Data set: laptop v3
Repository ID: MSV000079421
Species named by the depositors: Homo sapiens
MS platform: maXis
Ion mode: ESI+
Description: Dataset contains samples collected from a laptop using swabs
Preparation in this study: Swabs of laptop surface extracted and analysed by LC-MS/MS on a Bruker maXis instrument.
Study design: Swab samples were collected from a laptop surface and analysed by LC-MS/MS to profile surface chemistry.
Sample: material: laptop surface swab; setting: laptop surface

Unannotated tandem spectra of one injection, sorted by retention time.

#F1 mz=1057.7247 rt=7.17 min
- x = 1057.7231; h = 1000
- x = 441.2319; h = 59
- x = 1055.6489; h = 37
- x = 605.4126; h = 34
- x = 635.3881; h = 32
- x = 407.2274; h = 30
- x = 1054.6884; h = 30
- x = 509.3416; h = 29
- x = 551.3536; h = 29
- x = 355.1966; h = 28

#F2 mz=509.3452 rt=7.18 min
- x = 509.3455; h = 1000
- x = 507.3535; h = 290
- x = 257.2471; h = 86
- x = 197.0805; h = 72
- x = 506.3626; h = 49
- x = 195.0640; h = 48
- x = 313.2747; h = 48
- x = 505.3472; h = 48
- x = 145.1001; h = 47
- x = 451.3468; h = 45

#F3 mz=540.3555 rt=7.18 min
- x = 540.3563; h = 1000
- x = 537.3729; h = 116
- x = 465.3156; h = 104
- x = 537.3923; h = 78
- x = 321.2382; h = 51
- x = 209.0782; h = 42
- x = 483.3559; h = 42
- x = 538.3563; h = 39
- x = 313.2681; h = 37
- x = 107.0899; h = 35

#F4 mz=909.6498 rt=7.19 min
- x = 909.6492; h = 1000
- x = 907.5952; h = 36
- x = 481.3465; h = 33
- x = 509.3360; h = 30
- x = 633.4267; h = 24
- x = 905.5687; h = 24
- x = 441.2253; h = 23
- x = 906.6010; h = 21
- x = 375.1981; h = 21
- x = 521.3931; h = 20

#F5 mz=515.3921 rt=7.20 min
- x = 515.3917; h = 1000
- x = 513.3625; h = 61
- x = 191.1771; h = 39
- x = 319.2293; h = 36
- x = 257.2428; h = 34
- x = 512.3686; h = 33
- x = 239.2382; h = 31
- x = 317.1701; h = 31
- x = 236.9001; h = 30
- x = 195.1107; h = 29

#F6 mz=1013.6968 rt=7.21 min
- x = 1013.6929; h = 1000
- x = 1011.6311; h = 135
- x = 509.3462; h = 94
- x = 569.3695; h = 87
- x = 1011.6852; h = 86
- x = 521.3466; h = 85
- x = 506.3342; h = 82
- x = 1009.6498; h = 79
- x = 705.4805; h = 74
- x = 376.2231; h = 72

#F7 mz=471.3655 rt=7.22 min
- x = 471.3651; h = 1000
- x = 469.3388; h = 29
- x = 61.8848; h = 20
- x = 312.7851; h = 18
- x = 469.2771; h = 17
- x = 287.2747; h = 17
- x = 385.3651; h = 16
- x = 375.1361; h = 16
- x = 238.1720; h = 15
- x = 279.2991; h = 15

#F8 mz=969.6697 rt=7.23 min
- x = 969.6668; h = 1000
- x = 421.2945; h = 108
- x = 965.6334; h = 71
- x = 422.2975; h = 58
- x = 521.3300; h = 52
- x = 967.6345; h = 52
- x = 575.3528; h = 49
- x = 589.3390; h = 44
- x = 966.7795; h = 43
- x = 551.4005; h = 41

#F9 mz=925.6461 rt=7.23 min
- x = 925.6428; h = 1000
- x = 523.3578; h = 82
- x = 922.0133; h = 59
- x = 524.3643; h = 38
- x = 677.9658; h = 23
- x = 923.5931; h = 23
- x = 923.0162; h = 19
- x = 211.0913; h = 16
- x = 439.3198; h = 16
- x = 923.6400; h = 16

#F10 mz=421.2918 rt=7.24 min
- x = 421.2951; h = 1000
- x = 200.1611; h = 193
- x = 419.3170; h = 153
- x = 239.1673; h = 108
- x = 175.1492; h = 106
- x = 152.9966; h = 104
- x = 179.1004; h = 100
- x = 95.0812; h = 94
- x = 119.0907; h = 92
- x = 92.0632; h = 90

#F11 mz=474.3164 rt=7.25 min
- x = 474.3156; h = 1000
- x = 471.3652; h = 259
- x = 472.3632; h = 120
- x = 363.1679; h = 45
- x = 472.3042; h = 42
- x = 231.1762; h = 42
- x = 251.0401; h = 36
- x = 305.1547; h = 34
- x = 253.1934; h = 32
- x = 276.1673; h = 32

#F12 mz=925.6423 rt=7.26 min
- x = 925.6426; h = 1000
- x = 922.0079; h = 144
- x = 523.3574; h = 101
- x = 524.3645; h = 61
- x = 923.6203; h = 60
- x = 923.0024; h = 52
- x = 521.3447; h = 36
- x = 924.0165; h = 34
- x = 256.9657; h = 33
- x = 529.3541; h = 33

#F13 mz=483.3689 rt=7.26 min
- x = 481.3526; h = 1000
- x = 483.3758; h = 487
- x = 185.1299; h = 192
- x = 441.3244; h = 165
- x = 435.2693; h = 160
- x = 403.3710; h = 149
- x = 227.1171; h = 137
- x = 124.1097; h = 133
- x = 441.8698; h = 119
- x = 121.0627; h = 117

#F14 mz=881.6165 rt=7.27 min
- x = 881.6157; h = 1000
- x = 523.3553; h = 14
- x = 383.3073; h = 14
- x = 479.3371; h = 13
- x = 879.5883; h = 13
- x = 184.0745; h = 11
- x = 879.3100; h = 11
- x = 587.3099; h = 10
- x = 869.9886; h = 10
- x = 465.2596; h = 9

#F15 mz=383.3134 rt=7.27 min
- x = 383.3122; h = 1000
- x = 109.0806; h = 102
- x = 145.0999; h = 91
- x = 255.2046; h = 88
- x = 322.7419; h = 88
- x = 122.0515; h = 81
- x = 92.0364; h = 74
- x = 165.0281; h = 74
- x = 128.8507; h = 72
- x = 153.1294; h = 72

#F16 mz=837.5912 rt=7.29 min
- x = 837.5906; h = 1000
- x = 521.3354; h = 18
- x = 523.3558; h = 15
- x = 835.5602; h = 13
- x = 833.5491; h = 13
- x = 184.0781; h = 11
- x = 479.3673; h = 8
- x = 150.1005; h = 7
- x = 107.0382; h = 7
- x = 479.4109; h = 7

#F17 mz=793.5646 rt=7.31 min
- x = 793.5651; h = 1000
- x = 791.5179; h = 9
- x = 373.2344; h = 8
- x = 184.0719; h = 7
- x = 375.2059; h = 7
- x = 790.5126; h = 6
- x = 791.4485; h = 6
- x = 449.3161; h = 5
- x = 150.1005; h = 5

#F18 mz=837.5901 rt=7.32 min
- x = 837.5892; h = 1000
- x = 835.5626; h = 129
- x = 834.5261; h = 44
- x = 466.3176; h = 38
- x = 719.4602; h = 37
- x = 811.1619; h = 35
- x = 279.1891; h = 34
- x = 465.3099; h = 34
- x = 383.3102; h = 34
- x = 259.1320; h = 33

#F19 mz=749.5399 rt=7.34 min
- x = 749.5391; h = 1000
- x = 747.5261; h = 7
- x = 747.4864; h = 6
- x = 245.2300; h = 6
- x = 366.1323; h = 6
- x = 373.2263; h = 5

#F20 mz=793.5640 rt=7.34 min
- x = 793.5654; h = 1000
- x = 449.3186; h = 44
- x = 791.5220; h = 34
- x = 450.3376; h = 28
- x = 191.1167; h = 27
- x = 790.4988; h = 21
- x = 365.1412; h = 21
- x = 363.1826; h = 20
- x = 790.5355; h = 19
- x = 789.4943; h = 19

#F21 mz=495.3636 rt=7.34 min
- x = 495.3618; h = 1000
- x = 493.3489; h = 138
- x = 381.2762; h = 108
- x = 493.3995; h = 106
- x = 180.0918; h = 91
- x = 492.3499; h = 80
- x = 239.1275; h = 78
- x = 184.1142; h = 76
- x = 296.3374; h = 74
- x = 466.3183; h = 74

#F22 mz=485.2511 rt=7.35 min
- x = 485.2526; h = 1000
- x = 142.9386; h = 169
- x = 483.3340; h = 94
- x = 483.3713; h = 93
- x = 344.1783; h = 82
- x = 217.1363; h = 80
- x = 313.2813; h = 79
- x = 405.3070; h = 79
- x = 163.1052; h = 77
- x = 189.0851; h = 77

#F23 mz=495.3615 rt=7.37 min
- x = 493.3512; h = 1000
- x = 217.1154; h = 528
- x = 439.2943; h = 510
- x = 456.3660; h = 510
- x = 435.3645; h = 500
- x = 428.3141; h = 491
- x = 255.2352; h = 481
- x = 297.8108; h = 481
- x = 339.2887; h = 481
- x = 381.2713; h = 472

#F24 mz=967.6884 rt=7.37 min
- x = 967.6884; h = 1000
- x = 965.6445; h = 59
- x = 505.3605; h = 30
- x = 495.3694; h = 24
- x = 671.4876; h = 24
- x = 963.7238; h = 23
- x = 291.1249; h = 19
- x = 496.3719; h = 17
- x = 450.3219; h = 17
- x = 473.2871; h = 17

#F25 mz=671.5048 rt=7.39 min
- x = 671.5061; h = 1000
- x = 669.4243; h = 137
- x = 669.9644; h = 88
- x = 668.4647; h = 66
- x = 401.2234; h = 54
- x = 419.2410; h = 48
- x = 668.4513; h = 48
- x = 169.0655; h = 43
- x = 525.3601; h = 40
- x = 349.7112; h = 39

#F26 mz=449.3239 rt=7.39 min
- x = 449.3221; h = 1000
- x = 446.3313; h = 91
- x = 195.0787; h = 48
- x = 196.1272; h = 44
- x = 303.1914; h = 37
- x = 429.3705; h = 37
- x = 109.0659; h = 37
- x = 111.0813; h = 37
- x = 63.9017; h = 36
- x = 131.0858; h = 35

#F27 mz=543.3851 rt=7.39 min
- x = 543.3824; h = 1000
- x = 485.3807; h = 253
- x = 486.3870; h = 110
- x = 161.0958; h = 103
- x = 257.0554; h = 97
- x = 157.0917; h = 95
- x = 477.3080; h = 95
- x = 540.3790; h = 94
- x = 176.1530; h = 89
- x = 385.8643; h = 89

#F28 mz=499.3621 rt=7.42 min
- x = 499.3623; h = 1000
- x = 497.3563; h = 279
- x = 495.8358; h = 270
- x = 496.3439; h = 227
- x = 261.1626; h = 218
- x = 461.3049; h = 210
- x = 442.3568; h = 201
- x = 496.8764; h = 187
- x = 242.8100; h = 170
- x = 352.2414; h = 164

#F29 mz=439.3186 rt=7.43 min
- x = 439.3173; h = 1000
- x = 143.0950; h = 50
- x = 401.3693; h = 42
- x = 112.0751; h = 38
- x = 175.0023; h = 36
- x = 168.1029; h = 35
- x = 172.1699; h = 34
- x = 224.2045; h = 34
- x = 181.9889; h = 32
- x = 159.1149; h = 31

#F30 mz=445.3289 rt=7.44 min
- x = 445.3285; h = 1000
- x = 443.3429; h = 221
- x = 443.3579; h = 214
- x = 232.0437; h = 113
- x = 178.1252; h = 110
- x = 171.0211; h = 108
- x = 201.0992; h = 106
- x = 255.2166; h = 106
- x = 128.0598; h = 101
- x = 247.1395; h = 101

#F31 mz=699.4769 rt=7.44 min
- x = 699.4777; h = 1000
- x = 401.2309; h = 108
- x = 697.4730; h = 84
- x = 427.2518; h = 36
- x = 542.4577; h = 35
- x = 337.0989; h = 34
- x = 402.2475; h = 30
- x = 543.4360; h = 29
- x = 226.9568; h = 26
- x = 403.2474; h = 26

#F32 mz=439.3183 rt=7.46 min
- x = 439.3168; h = 1000
- x = 224.1948; h = 138
- x = 91.0586; h = 116
- x = 173.0948; h = 116
- x = 372.8484; h = 107
- x = 326.2924; h = 105
- x = 107.0796; h = 103
- x = 267.2166; h = 90
- x = 152.1396; h = 88
- x = 437.7545; h = 85

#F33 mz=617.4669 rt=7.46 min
- x = 617.4597; h = 1000
- x = 317.1719; h = 57
- x = 615.4279; h = 36
- x = 359.1799; h = 29
- x = 338.1988; h = 25
- x = 318.1680; h = 24
- x = 283.1310; h = 23
- x = 335.1761; h = 22
- x = 167.0603; h = 21
- x = 606.3685; h = 21

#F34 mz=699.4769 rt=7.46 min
- x = 699.4761; h = 1000
- x = 697.4688; h = 81
- x = 401.2250; h = 62
- x = 696.4704; h = 49
- x = 402.2325; h = 38
- x = 277.1766; h = 35
- x = 451.3588; h = 26
- x = 681.1295; h = 25
- x = 513.3638; h = 24
- x = 691.5731; h = 22

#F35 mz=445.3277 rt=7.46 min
- x = 445.3258; h = 1000
- x = 442.3514; h = 121
- x = 159.0999; h = 101
- x = 179.0314; h = 96
- x = 349.7754; h = 96
- x = 175.1441; h = 90
- x = 167.0706; h = 88
- x = 163.1485; h = 86
- x = 193.1261; h = 86
- x = 247.1551; h = 86

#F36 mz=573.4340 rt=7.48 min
- x = 573.4344; h = 1000
- x = 511.3981; h = 23
- x = 571.4163; h = 23
- x = 453.3541; h = 17
- x = 319.1500; h = 13
- x = 554.6841; h = 13
- x = 571.3734; h = 12
- x = 124.9932; h = 12
- x = 570.4653; h = 12
- x = 236.1297; h = 11

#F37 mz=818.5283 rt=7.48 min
- x = 818.5275; h = 1000
- x = 816.5379; h = 174
- x = 365.1307; h = 110
- x = 815.5283; h = 86
- x = 654.6093; h = 73
- x = 815.8832; h = 70
- x = 277.1335; h = 66
- x = 476.3233; h = 64
- x = 453.3408; h = 64
- x = 816.2066; h = 63

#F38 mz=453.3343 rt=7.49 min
- x = 453.3354; h = 1000
- x = 161.1359; h = 108
- x = 451.3722; h = 87
- x = 451.3191; h = 86
- x = 107.0817; h = 79
- x = 294.2054; h = 73
- x = 172.1281; h = 68
- x = 157.1145; h = 65
- x = 179.8198; h = 64
- x = 164.1533; h = 62

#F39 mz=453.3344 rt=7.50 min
- x = 453.3346; h = 1000
- x = 95.0860; h = 150
- x = 245.1165; h = 120
- x = 203.8294; h = 116
- x = 93.0714; h = 108
- x = 179.0817; h = 108
- x = 240.1432; h = 100
- x = 387.2490; h = 100
- x = 212.1486; h = 96
- x = 433.9016; h = 96

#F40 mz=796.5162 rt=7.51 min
- x = 796.5137; h = 1000
- x = 794.5425; h = 95
- x = 793.4988; h = 85
- x = 793.5629; h = 31
- x = 365.1330; h = 30
- x = 467.2632; h = 30
- x = 759.4755; h = 29
- x = 419.3117; h = 29
- x = 226.9504; h = 28
- x = 732.5424; h = 28

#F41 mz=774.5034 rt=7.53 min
- x = 774.5004; h = 1000
- x = 397.3267; h = 122
- x = 772.5074; h = 38
- x = 398.3317; h = 32
- x = 771.5093; h = 26
- x = 771.8332; h = 21
- x = 425.3480; h = 20
- x = 447.3169; h = 20
- x = 757.5121; h = 20
- x = 463.3170; h = 18

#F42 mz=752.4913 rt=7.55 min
- x = 752.4899; h = 1000
- x = 749.4108; h = 133
- x = 750.4105; h = 68
- x = 750.5107; h = 47
- x = 749.4980; h = 31
- x = 353.3025; h = 27
- x = 505.3476; h = 19
- x = 748.4567; h = 19
- x = 750.1500; h = 18
- x = 503.3280; h = 17

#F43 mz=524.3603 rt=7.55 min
- x = 524.3617; h = 1000
- x = 521.3815; h = 30
- x = 142.9422; h = 28
- x = 522.3691; h = 19
- x = 149.0964; h = 11
- x = 333.2764; h = 9
- x = 327.2019; h = 8
- x = 505.8249; h = 8
- x = 144.9374; h = 8
- x = 522.5967; h = 8

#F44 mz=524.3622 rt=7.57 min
- x = 524.3618; h = 1000
- x = 142.9385; h = 21
- x = 521.3798; h = 19
- x = 483.3452; h = 15
- x = 522.4017; h = 11
- x = 521.3321; h = 11
- x = 195.1071; h = 9
- x = 473.9026; h = 9
- x = 387.2476; h = 8
- x = 415.2760; h = 8

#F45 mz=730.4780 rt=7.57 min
- x = 730.4771; h = 1000
- x = 728.4993; h = 61
- x = 727.4815; h = 14
- x = 726.4554; h = 11
- x = 647.4744; h = 10
- x = 713.3836; h = 10
- x = 661.4283; h = 9
- x = 665.4852; h = 9
- x = 525.2572; h = 9
- x = 365.1304; h = 9

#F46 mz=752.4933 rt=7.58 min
- x = 752.4873; h = 1000
- x = 749.4097; h = 890
- x = 750.4099; h = 542
- x = 749.5314; h = 262
- x = 750.5060; h = 214
- x = 749.4785; h = 185
- x = 423.3226; h = 137
- x = 353.2973; h = 135
- x = 748.5229; h = 105
- x = 506.3620; h = 84

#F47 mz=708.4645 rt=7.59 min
- x = 708.4643; h = 1000
- x = 705.3833; h = 115
- x = 706.3849; h = 43
- x = 705.4760; h = 22
- x = 706.4841; h = 17
- x = 704.5021; h = 12
- x = 365.1360; h = 10
- x = 706.9586; h = 8
- x = 706.8967; h = 8
- x = 676.4417; h = 7

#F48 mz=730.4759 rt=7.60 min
- x = 730.4764; h = 1000
- x = 728.4977; h = 470
- x = 665.4882; h = 71
- x = 727.5627; h = 59
- x = 727.3455; h = 48
- x = 727.7988; h = 41
- x = 648.4803; h = 40
- x = 661.3701; h = 36
- x = 686.9534; h = 36
- x = 726.4442; h = 36

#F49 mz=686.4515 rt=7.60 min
- x = 686.4510; h = 1000
- x = 684.4481; h = 30
- x = 684.9486; h = 17
- x = 683.4525; h = 13
- x = 683.5059; h = 9
- x = 667.4223; h = 9
- x = 682.4690; h = 9
- x = 664.4352; h = 8
- x = 333.1679; h = 8
- x = 649.4210; h = 7

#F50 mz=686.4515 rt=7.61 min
- x = 686.4504; h = 1000
- x = 683.4853; h = 19
- x = 684.4568; h = 17
- x = 683.4459; h = 7
- x = 683.5797; h = 7
- x = 649.4001; h = 6
- x = 664.0992; h = 5
- x = 679.2617; h = 5

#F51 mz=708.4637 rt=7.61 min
- x = 708.4618; h = 1000
- x = 705.3856; h = 141
- x = 706.3804; h = 91
- x = 706.4548; h = 53
- x = 705.4569; h = 51
- x = 365.1356; h = 50
- x = 704.4963; h = 29
- x = 705.9539; h = 24
- x = 705.5699; h = 20
- x = 671.9171; h = 18

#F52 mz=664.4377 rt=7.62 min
- x = 664.4384; h = 1000
- x = 661.4677; h = 34
- x = 662.4534; h = 32
- x = 661.3487; h = 27
- x = 646.6745; h = 13
- x = 184.0763; h = 12
- x = 662.3569; h = 12
- x = 267.1512; h = 12
- x = 662.9366; h = 10
- x = 409.2444; h = 10

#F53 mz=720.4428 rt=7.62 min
- x = 686.4489; h = 1000
- x = 686.9501; h = 807
- x = 687.4525; h = 363
- x = 717.4938; h = 160
- x = 687.9549; h = 132
- x = 718.4881; h = 105
- x = 687.5538; h = 70
- x = 686.3745; h = 57
- x = 688.4473; h = 53
- x = 716.9637; h = 49

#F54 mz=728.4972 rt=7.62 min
- x = 728.4974; h = 1000
- x = 664.4364; h = 173
- x = 664.9339; h = 161
- x = 726.4793; h = 86
- x = 725.4866; h = 74
- x = 665.4434; h = 66
- x = 679.1082; h = 64
- x = 387.2448; h = 60
- x = 505.3493; h = 58
- x = 725.8242; h = 54

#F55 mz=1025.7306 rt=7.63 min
- x = 1025.7300; h = 1000
- x = 1023.7135; h = 198
- x = 589.4138; h = 67
- x = 605.3839; h = 59
- x = 1021.7206; h = 56
- x = 505.3680; h = 55
- x = 531.3721; h = 55
- x = 209.1643; h = 54
- x = 793.4766; h = 53
- x = 660.3693; h = 52

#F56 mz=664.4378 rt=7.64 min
- x = 664.4370; h = 1000
- x = 661.4711; h = 17
- x = 661.3626; h = 10
- x = 662.4687; h = 9
- x = 660.4733; h = 5

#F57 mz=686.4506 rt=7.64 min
- x = 686.4496; h = 1000
- x = 684.4515; h = 48
- x = 683.4697; h = 34
- x = 642.4298; h = 17
- x = 321.2397; h = 17
- x = 642.9101; h = 16
- x = 615.4367; h = 16
- x = 665.4481; h = 15
- x = 333.1686; h = 14
- x = 447.2913; h = 13

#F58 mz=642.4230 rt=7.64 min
- x = 642.4243; h = 1000
- x = 317.1731; h = 22
- x = 640.4544; h = 14
- x = 639.4452; h = 13
- x = 124.0765; h = 11
- x = 345.2043; h = 11
- x = 639.4017; h = 10
- x = 627.4318; h = 9
- x = 639.9177; h = 9
- x = 638.8861; h = 9

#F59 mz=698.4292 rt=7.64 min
- x = 664.4350; h = 1000
- x = 664.9371; h = 652
- x = 665.4399; h = 264
- x = 695.4583; h = 79
- x = 696.4650; h = 76
- x = 665.9393; h = 74
- x = 666.4356; h = 49
- x = 401.2303; h = 42
- x = 694.4443; h = 41
- x = 695.9777; h = 39

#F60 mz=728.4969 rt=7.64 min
- x = 728.4943; h = 1000
- x = 664.4315; h = 98
- x = 726.4913; h = 69
- x = 642.9263; h = 59
- x = 664.9286; h = 53
- x = 642.4095; h = 39
- x = 726.1269; h = 31
- x = 641.4211; h = 27
- x = 663.4639; h = 27
- x = 265.9695; h = 26

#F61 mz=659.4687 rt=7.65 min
- x = 659.4686; h = 1000
- x = 657.4510; h = 327
- x = 407.2456; h = 219
- x = 657.5011; h = 170
- x = 317.1798; h = 120
- x = 334.0022; h = 109
- x = 166.0951; h = 105
- x = 634.9957; h = 104
- x = 380.2256; h = 102
- x = 361.2234; h = 99

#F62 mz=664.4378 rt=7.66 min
- x = 664.4380; h = 1000
- x = 661.4648; h = 41
- x = 662.4591; h = 35
- x = 620.9038; h = 23
- x = 283.1540; h = 13
- x = 407.3347; h = 11
- x = 661.3746; h = 11
- x = 662.3496; h = 11
- x = 313.2740; h = 11
- x = 620.0914; h = 10

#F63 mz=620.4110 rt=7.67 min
- x = 620.4112; h = 1000
- x = 618.4373; h = 23
- x = 617.4393; h = 21
- x = 618.4711; h = 11
- x = 483.2635; h = 7
- x = 251.1230; h = 6
- x = 616.9492; h = 6
- x = 177.1138; h = 6
- x = 237.1082; h = 5
- x = 347.2216; h = 5

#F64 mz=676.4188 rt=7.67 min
- x = 642.4235; h = 1000
- x = 642.9244; h = 635
- x = 643.4268; h = 277
- x = 673.4651; h = 183
- x = 674.4780; h = 169
- x = 349.2705; h = 111
- x = 643.9252; h = 101
- x = 644.4303; h = 78
- x = 419.2476; h = 50
- x = 674.7585; h = 46

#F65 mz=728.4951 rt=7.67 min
- x = 728.4927; h = 1000
- x = 329.2397; h = 169
- x = 725.5081; h = 128
- x = 726.5013; h = 99
- x = 642.4252; h = 90
- x = 642.9316; h = 73
- x = 643.4211; h = 71
- x = 712.7101; h = 68
- x = 402.2552; h = 57
- x = 725.5732; h = 55

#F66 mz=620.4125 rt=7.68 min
- x = 620.4117; h = 1000
- x = 617.4410; h = 18
- x = 618.4373; h = 16
- x = 618.3997; h = 9
- x = 377.2206; h = 6

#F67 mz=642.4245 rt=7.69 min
- x = 642.4250; h = 1000
- x = 317.1723; h = 63
- x = 639.4395; h = 52
- x = 640.4556; h = 39
- x = 318.2101; h = 21
- x = 577.4151; h = 19
- x = 584.4193; h = 18
- x = 639.5177; h = 16
- x = 347.2214; h = 14
- x = 621.7372; h = 14

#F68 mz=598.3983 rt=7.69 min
- x = 598.3989; h = 1000
- x = 595.3950; h = 13
- x = 596.3812; h = 13
- x = 595.6105; h = 8
- x = 344.2116; h = 8
- x = 596.4102; h = 8
- x = 596.8925; h = 7
- x = 343.2051; h = 7
- x = 529.3578; h = 7
- x = 596.4626; h = 6

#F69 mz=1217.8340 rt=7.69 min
- x = 1217.8289; h = 1000
- x = 333.1564; h = 64
- x = 319.2082; h = 64
- x = 577.4058; h = 51
- x = 1213.4254; h = 50
- x = 423.3265; h = 49
- x = 403.0562; h = 48
- x = 623.2753; h = 47
- x = 243.9393; h = 44
- x = 361.2253; h = 44

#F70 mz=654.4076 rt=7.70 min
- x = 620.4098; h = 1000
- x = 620.9142; h = 769
- x = 621.4132; h = 322
- x = 651.4423; h = 181
- x = 652.4454; h = 101
- x = 317.1667; h = 83
- x = 226.9492; h = 67
- x = 621.9148; h = 61
- x = 654.4067; h = 60
- x = 564.3783; h = 44

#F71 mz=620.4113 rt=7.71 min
- x = 620.4112; h = 1000
- x = 617.4341; h = 55
- x = 618.4391; h = 34
- x = 617.9128; h = 11
- x = 415.2823; h = 11
- x = 451.3215; h = 10
- x = 496.3966; h = 10
- x = 618.5983; h = 10
- x = 617.3174; h = 9
- x = 449.3279; h = 9

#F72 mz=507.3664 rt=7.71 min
- x = 507.3653; h = 1000
- x = 505.3551; h = 367
- x = 195.0965; h = 217
- x = 313.2729; h = 100
- x = 107.0817; h = 91
- x = 195.1320; h = 85
- x = 120.1369; h = 82
- x = 505.5275; h = 80
- x = 327.3061; h = 79
- x = 505.4454; h = 77

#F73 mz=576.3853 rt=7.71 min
- x = 576.3856; h = 1000
- x = 507.3670; h = 23
- x = 573.4149; h = 23
- x = 573.4034; h = 19
- x = 574.4102; h = 13
- x = 319.1874; h = 11
- x = 508.3633; h = 10
- x = 321.1631; h = 9
- x = 574.4675; h = 9
- x = 317.1749; h = 9

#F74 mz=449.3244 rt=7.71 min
- x = 447.3228; h = 1000
- x = 449.3276; h = 635
- x = 409.3128; h = 224
- x = 249.1474; h = 164
- x = 107.0837; h = 156
- x = 207.0761; h = 150
- x = 175.1520; h = 133
- x = 409.1916; h = 133
- x = 110.0632; h = 130
- x = 187.1468; h = 127

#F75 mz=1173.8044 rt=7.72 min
- x = 1173.8085; h = 1000
- x = 1171.7266; h = 48
- x = 619.4141; h = 45
- x = 138.0965; h = 35
- x = 717.4576; h = 32
- x = 203.0695; h = 31
- x = 281.9610; h = 31
- x = 499.2672; h = 31
- x = 433.2768; h = 30
- x = 471.3088; h = 30

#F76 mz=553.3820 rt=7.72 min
- x = 553.3840; h = 1000
- x = 551.3890; h = 213
- x = 551.6239; h = 25
- x = 550.3856; h = 24
- x = 550.8342; h = 21
- x = 550.6281; h = 20
- x = 415.2749; h = 17
- x = 551.8436; h = 16
- x = 449.3255; h = 16
- x = 487.3577; h = 14

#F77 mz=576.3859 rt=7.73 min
- x = 576.3855; h = 1000
- x = 573.4146; h = 12
- x = 317.1772; h = 6
- x = 574.4152; h = 6

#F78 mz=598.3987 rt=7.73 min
- x = 598.3988; h = 1000
- x = 595.4293; h = 15
- x = 595.3740; h = 14
- x = 596.3784; h = 12
- x = 596.4564; h = 11
- x = 533.3849; h = 10
- x = 596.4177; h = 10
- x = 391.1960; h = 8
- x = 299.1821; h = 7
- x = 589.4041; h = 7

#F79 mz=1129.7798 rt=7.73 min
- x = 1129.7782; h = 1000
- x = 1127.7194; h = 39
- x = 644.4235; h = 34
- x = 991.6768; h = 27
- x = 705.5054; h = 26
- x = 549.3909; h = 24
- x = 193.0984; h = 23
- x = 253.1052; h = 23
- x = 669.1989; h = 23
- x = 605.3826; h = 22

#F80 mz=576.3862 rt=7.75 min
- x = 576.3853; h = 1000
- x = 573.4056; h = 23
- x = 574.4109; h = 22
- x = 317.1708; h = 16
- x = 163.0723; h = 11
- x = 321.1680; h = 9
- x = 291.1878; h = 8
- x = 307.1943; h = 8
- x = 191.0251; h = 8
- x = 251.1256; h = 7

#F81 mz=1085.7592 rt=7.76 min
- x = 1085.7598; h = 1000
- x = 1083.7753; h = 838
- x = 226.9509; h = 35

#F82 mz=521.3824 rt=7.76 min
- x = 521.3834; h = 1000
- x = 519.3668; h = 595
- x = 519.4098; h = 414
- x = 501.3883; h = 199
- x = 209.1154; h = 197
- x = 142.9394; h = 171
- x = 518.4022; h = 138
- x = 518.3401; h = 118
- x = 455.2522; h = 116
- x = 481.3616; h = 116

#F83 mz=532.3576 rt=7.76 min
- x = 532.3602; h = 1000
- x = 530.4207; h = 18
- x = 529.3828; h = 11
- x = 529.4103; h = 8
- x = 175.1320; h = 8
- x = 529.3975; h = 8
- x = 530.3704; h = 7
- x = 251.1281; h = 6
- x = 195.0982; h = 6
- x = 159.1199; h = 6

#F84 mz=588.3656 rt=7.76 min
- x = 554.3720; h = 1000
- x = 554.8732; h = 716
- x = 553.3818; h = 383
- x = 333.1663; h = 244
- x = 555.3748; h = 222
- x = 553.8810; h = 166
- x = 233.1160; h = 105
- x = 585.4112; h = 98
- x = 555.8738; h = 85
- x = 334.1665; h = 55

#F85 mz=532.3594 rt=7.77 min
- x = 532.3599; h = 1000
- x = 530.4227; h = 6
- x = 251.1235; h = 6
- x = 277.1385; h = 5
- x = 530.3845; h = 5

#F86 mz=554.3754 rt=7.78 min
- x = 554.3760; h = 1000
- x = 552.8729; h = 35
- x = 552.3744; h = 32
- x = 551.3991; h = 11

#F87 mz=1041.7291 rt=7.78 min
- x = 1041.7268; h = 1000
- x = 589.4064; h = 28
- x = 226.9483; h = 25
- x = 419.2322; h = 21
- x = 317.1738; h = 21
- x = 577.3927; h = 19
- x = 703.4700; h = 19
- x = 1038.6864; h = 19
- x = 1036.6765; h = 18
- x = 499.3294; h = 17

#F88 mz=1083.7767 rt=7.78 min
- x = 1083.7756; h = 1000
- x = 1081.7416; h = 48
- x = 1080.7427; h = 37
- x = 945.6522; h = 26
- x = 226.9529; h = 24
- x = 401.2673; h = 23
- x = 587.4167; h = 22
- x = 149.1230; h = 20
- x = 618.4295; h = 20
- x = 1079.9377; h = 20

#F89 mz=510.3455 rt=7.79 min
- x = 510.3462; h = 1000
- x = 507.3620; h = 32
- x = 508.3721; h = 24
- x = 443.3047; h = 11
- x = 442.3327; h = 11
- x = 468.3624; h = 11
- x = 441.3277; h = 10
- x = 377.0183; h = 9
- x = 508.6147; h = 8
- x = 406.1000; h = 8

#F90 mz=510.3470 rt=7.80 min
- x = 510.3474; h = 1000
- x = 467.3521; h = 40
- x = 508.3698; h = 17
- x = 441.3374; h = 14
- x = 468.3568; h = 9
- x = 507.3505; h = 9
- x = 507.3923; h = 7
- x = 469.3532; h = 6
- x = 508.0103; h = 5
- x = 447.7805; h = 5

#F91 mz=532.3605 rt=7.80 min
- x = 532.3608; h = 1000
- x = 465.3677; h = 10
- x = 490.3386; h = 9
- x = 249.1028; h = 9
- x = 495.8392; h = 8
- x = 265.1471; h = 8
- x = 529.3962; h = 7
- x = 529.8369; h = 7
- x = 464.2175; h = 6
- x = 217.1308; h = 6

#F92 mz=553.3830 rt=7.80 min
- x = 553.3834; h = 1000
- x = 551.3782; h = 22
- x = 551.6248; h = 11
- x = 551.4445; h = 11
- x = 489.3396; h = 11
- x = 550.6253; h = 10
- x = 550.3766; h = 10
- x = 510.3660; h = 9
- x = 488.3371; h = 8
- x = 119.0107; h = 7

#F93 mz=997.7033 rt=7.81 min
- x = 997.7034; h = 1000
- x = 995.6835; h = 16
- x = 489.3535; h = 13
- x = 533.3812; h = 12
- x = 994.6385; h = 12
- x = 303.1635; h = 11
- x = 533.3392; h = 11
- x = 233.1128; h = 10
- x = 607.4341; h = 10
- x = 697.4609; h = 10

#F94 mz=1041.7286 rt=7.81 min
- x = 1041.7279; h = 1000
- x = 1039.7291; h = 147
- x = 489.3318; h = 95
- x = 573.4147; h = 72
- x = 158.9672; h = 65
- x = 317.1715; h = 62
- x = 657.3544; h = 57
- x = 1040.1624; h = 54
- x = 647.4602; h = 52
- x = 454.3054; h = 51

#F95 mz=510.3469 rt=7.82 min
- x = 510.3458; h = 1000
- x = 467.3501; h = 92
- x = 507.3404; h = 25
- x = 508.3667; h = 15
- x = 507.3885; h = 14
- x = 469.3514; h = 13
- x = 429.3003; h = 11
- x = 443.3140; h = 10
- x = 468.3512; h = 10
- x = 425.3619; h = 9

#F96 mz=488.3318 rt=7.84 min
- x = 488.3316; h = 1000
- x = 233.1148; h = 547
- x = 234.1175; h = 91
- x = 235.1296; h = 43
- x = 429.3279; h = 23
- x = 486.3315; h = 22

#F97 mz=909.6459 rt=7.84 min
- x = 909.6473; h = 1000
- x = 907.6248; h = 22
- x = 906.6039; h = 15
- x = 507.3402; h = 8
- x = 581.3867; h = 8
- x = 905.6726; h = 8
- x = 479.3580; h = 7
- x = 521.4110; h = 7
- x = 515.3848; h = 6
- x = 517.3849; h = 6

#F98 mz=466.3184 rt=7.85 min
- x = 466.3169; h = 1000
- x = 464.3382; h = 31
- x = 463.3479; h = 26
- x = 429.2967; h = 22
- x = 437.2498; h = 20
- x = 419.3815; h = 19
- x = 350.9839; h = 18
- x = 199.0315; h = 18
- x = 235.1185; h = 18
- x = 162.0601; h = 17

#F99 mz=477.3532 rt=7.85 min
- x = 477.3526; h = 1000
- x = 475.3684; h = 88
- x = 474.3570; h = 61
- x = 167.9064; h = 42
- x = 296.2613; h = 39
- x = 344.2880; h = 38
- x = 171.1194; h = 38
- x = 281.2393; h = 36
- x = 177.0911; h = 35
- x = 228.1879; h = 33

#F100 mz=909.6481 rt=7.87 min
- x = 909.6477; h = 1000
- x = 907.5989; h = 18
- x = 233.1117; h = 14
- x = 906.6729; h = 11
- x = 906.5692; h = 9
- x = 517.2693; h = 9
- x = 905.6103; h = 9
- x = 521.3750; h = 8
- x = 478.3531; h = 8
- x = 905.6649; h = 8
